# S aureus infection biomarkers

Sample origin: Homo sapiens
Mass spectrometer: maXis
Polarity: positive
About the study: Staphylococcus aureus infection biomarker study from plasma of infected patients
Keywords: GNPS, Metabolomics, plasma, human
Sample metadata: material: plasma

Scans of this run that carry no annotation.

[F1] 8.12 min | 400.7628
- 339.220|168
- 338.210|42
- 337.202|249
- 337.169|42
- 331.210|48
- 321.206|61
- 319.193|81
- 313.199|51
- 274.000|37
- 264.271|92
- 258.002|75
- 236.058|42
- 210.042|33
- 209.065|33
- 185.074|88
- 184.072|1000
- 183.030|44
- 163.016|44
- 145.013|34
- 125.001|122
- 115.962|34
- 86.097|72

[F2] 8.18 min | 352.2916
- 265.268|92
- 264.267|547
- 256.258|15
- 236.232|19
- 236.184|11
- 186.078|13
- 185.072|53
- 184.072|1000
- 184.037|15
- 166.062|13
- 124.998|188
- 109.098|14
- 107.085|12
- 95.073|14
- 94.061|12
- 93.068|10
- 86.092|39
- 82.064|16
- 80.974|11

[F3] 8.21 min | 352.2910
- 265.273|85
- 264.267|550
- 256.268|29
- 237.236|13
- 236.236|59
- 195.034|10
- 186.079|12
- 185.076|55
- 184.071|1000
- 166.060|19
- 124.998|206
- 107.083|14
- 104.105|13
- 96.079|16
- 86.093|37
- 82.064|16

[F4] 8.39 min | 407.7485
- 334.167|60
- 264.262|72
- 262.250|95
- 203.018|88
- 201.009|73
- 199.025|76
- 199.000|76
- 190.999|92
- 189.006|213
- 185.008|151
- 184.072|1000
- 181.023|110
- 178.983|65
- 174.988|165
- 170.987|63
- 163.013|174
- 159.009|58
- 155.000|55
- 130.998|165
- 124.996|257
- 98.983|69
- 86.095|108

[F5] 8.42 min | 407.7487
- 354.203|91
- 334.171|81
- 262.250|123
- 240.100|77
- 213.038|68
- 205.019|65
- 203.019|89
- 199.025|104
- 190.997|95
- 189.003|371
- 185.011|111
- 184.073|1000
- 181.050|71
- 181.025|96
- 179.038|64
- 174.987|223
- 170.990|101
- 169.012|88
- 163.015|217
- 146.994|73
- 124.997|185
- 98.982|77

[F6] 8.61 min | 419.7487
- 258.011|112
- 229.037|117
- 223.025|125
- 215.017|155
- 203.018|131
- 190.998|104
- 189.005|221
- 184.072|1000
- 183.013|115
- 182.994|113
- 181.020|189
- 179.011|102
- 174.991|104
- 164.992|104
- 163.014|573
- 155.001|104
- 153.019|109
- 151.007|107
- 140.980|144
- 136.997|110
- 124.998|192
- 86.096|164

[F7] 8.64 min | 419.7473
- 358.175|120
- 240.101|94
- 231.031|100
- 229.035|173
- 223.027|115
- 211.025|167
- 203.004|96
- 189.002|194
- 185.004|113
- 184.073|1000
- 183.027|105
- 181.027|177
- 174.988|186
- 172.991|97
- 170.992|113
- 169.014|145
- 163.014|449
- 157.016|139
- 140.982|167
- 130.997|133
- 124.999|314
- 86.099|96

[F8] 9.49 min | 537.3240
- 499.273|152
- 421.224|112
- 366.172|263
- 365.167|783
- 327.118|60
- 311.289|57
- 311.115|41
- 310.108|111
- 309.103|654
- 309.065|70
- 300.058|55
- 299.305|84
- 284.295|102
- 283.285|161
- 282.277|595
- 281.282|40
- 256.259|65
- 254.046|202
- 253.041|1000
- 189.159|41
- 153.067|44
- 147.112|54

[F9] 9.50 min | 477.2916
- 366.169|87
- 365.162|129
- 365.131|45
- 310.084|50
- 309.103|351
- 307.101|68
- 271.048|55
- 254.042|72
- 253.042|1000
- 251.044|88
- 177.015|71
- 167.074|38
- 134.106|52

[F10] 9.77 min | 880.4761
- 880.478|211
- 611.458|39
- 417.041|37
- 369.151|35
- 361.013|57
- 358.065|49
- 357.066|138
- 356.067|123
- 355.071|120
- 306.977|148
- 305.980|1000
- 305.928|47
- 303.988|64
- 301.063|56
- 283.015|57
- 239.093|53
- 225.057|37
- 217.107|38
- 195.136|40
- 184.070|274
- 167.055|78
- 102.091|45

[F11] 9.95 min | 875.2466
- 429.089|96
- 418.994|85
- 416.033|112
- 415.040|154
- 373.077|155
- 360.026|82
- 359.028|265
- 357.072|192
- 356.068|389
- 355.069|1000
- 301.057|90
- 300.061|187
- 299.061|699
- 285.008|147
- 281.051|173
- 240.092|120
- 239.093|535
- 225.041|193
- 221.084|135
- 184.073|137
- 167.054|233
- 149.045|91

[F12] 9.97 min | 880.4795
- 880.480|146
- 417.024|98
- 415.030|96
- 361.029|74
- 360.024|92
- 359.049|73
- 359.023|91
- 358.063|116
- 357.065|385
- 356.068|272
- 355.071|374
- 306.981|168
- 305.980|1000
- 301.058|180
- 300.072|75
- 299.060|212
- 239.093|224
- 184.069|88
- 168.050|81
- 167.053|65
- 149.047|91
- 104.106|77

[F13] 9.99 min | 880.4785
- 880.482|140
- 417.025|74
- 415.037|76
- 361.022|77
- 360.033|130
- 359.031|132
- 358.067|76
- 357.065|396
- 356.068|316
- 355.068|428
- 306.983|129
- 305.979|1000
- 301.059|273
- 300.063|147
- 299.062|304
- 241.093|152
- 239.093|274
- 227.038|89
- 225.041|137
- 184.072|113
- 167.054|189
- 104.108|108

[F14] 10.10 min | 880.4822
- 880.480|315
- 431.078|72
- 418.031|73
- 360.020|82
- 358.067|128
- 357.068|303
- 356.072|201
- 355.068|242
- 307.973|82
- 306.979|241
- 305.979|1000
- 303.989|130
- 301.060|127
- 300.061|202
- 299.059|273
- 241.087|149
- 239.096|191
- 225.041|94
- 221.087|86
- 184.073|87
- 167.053|126
- 149.043|94

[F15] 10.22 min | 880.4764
- 880.487|227
- 357.056|73
- 355.077|63
- 346.021|46
- 306.976|180
- 305.979|1000
- 299.062|55
- 239.084|64
- 104.104|97

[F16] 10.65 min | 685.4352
- 685.436|1000
- 685.291|29

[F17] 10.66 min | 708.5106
- 665.450|57
- 664.466|178
- 663.452|369
- 609.397|47
- 608.394|251
- 607.391|604
- 553.332|121
- 552.331|227
- 551.328|847
- 551.270|68
- 497.266|65
- 496.272|140
- 495.266|1000
- 439.205|184
- 383.143|46
- 363.180|72

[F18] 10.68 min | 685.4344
- 685.436|1000
- 553.327|37

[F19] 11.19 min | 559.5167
- 559.515|1000
- 559.417|46
- 559.376|29
- 559.339|24

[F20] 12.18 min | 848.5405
- 782.563|60
- 781.554|226
- 780.556|418
- 723.489|56
- 722.475|76
- 721.474|185
- 598.492|144
- 597.481|201
- 576.502|81
- 575.511|104
- 507.366|40
- 503.319|39
- 502.331|314
- 500.302|39
- 479.332|38
- 478.329|123
- 293.980|48
- 275.966|45
- 184.071|1000
- 146.981|472
- 95.082|50
- 86.096|39

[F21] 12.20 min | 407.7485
- 335.166|250
- 334.168|105
- 333.151|123
- 225.041|155
- 203.019|174
- 201.004|107
- 199.025|127
- 191.000|164
- 189.004|538
- 185.010|306
- 184.072|1000
- 181.024|210
- 176.985|139
- 174.988|330
- 170.996|171
- 163.014|790
- 157.014|137
- 142.999|130
- 140.984|161
- 130.998|129
- 124.998|438
- 86.095|170

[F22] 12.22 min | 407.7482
- 335.164|467
- 334.163|158
- 333.148|279
- 258.002|128
- 203.021|148
- 199.025|147
- 191.001|222
- 189.004|429
- 185.009|316
- 184.072|970
- 181.024|235
- 176.983|165
- 174.989|327
- 170.995|199
- 166.997|135
- 163.014|1000
- 157.014|188
- 142.999|197
- 140.983|169
- 130.999|164
- 124.998|585
- 86.095|197

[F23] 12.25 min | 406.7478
- 353.177|93
- 351.161|129
- 336.169|154
- 335.165|1000
- 334.164|200
- 333.151|557
- 331.135|178
- 256.002|125
- 255.068|123
- 190.999|92
- 189.003|284
- 185.009|153
- 184.072|754
- 181.022|213
- 176.986|95
- 174.989|163
- 170.990|98
- 163.014|793
- 140.984|97
- 130.998|89
- 124.998|584
- 86.095|226

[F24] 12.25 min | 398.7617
- 355.217|55
- 339.217|78
- 338.206|180
- 337.204|1000
- 331.214|130
- 320.198|71
- 319.193|355
- 317.178|24
- 313.204|94
- 295.194|32
- 216.977|33
- 198.968|31
- 184.072|120
- 181.025|49
- 180.956|28
- 163.013|181
- 136.999|24
- 133.970|33
- 124.999|105
- 115.959|42
- 98.984|25
- 86.095|52

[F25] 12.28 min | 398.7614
- 360.229|33
- 355.214|62
- 339.218|71
- 338.206|138
- 337.203|1000
- 332.219|31
- 331.213|101
- 320.194|52
- 319.194|384
- 313.206|93
- 295.189|25
- 247.931|32
- 216.975|44
- 184.072|95
- 181.024|44
- 166.060|34
- 163.014|242
- 151.980|27
- 133.969|98
- 124.997|94
- 115.958|97
- 86.098|45

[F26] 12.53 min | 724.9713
- 724.969|51
- 713.955|96
- 711.945|185
- 711.885|30
- 704.969|33
- 703.952|356
- 702.960|168
- 701.955|1000
- 685.942|66
- 684.950|28
- 683.941|253
- 682.952|47
- 681.948|140
- 663.945|37
- 639.935|29
- 637.948|36
- 622.017|32
- 619.933|35
- 602.027|57
- 583.013|48
- 582.006|116
- 561.994|26
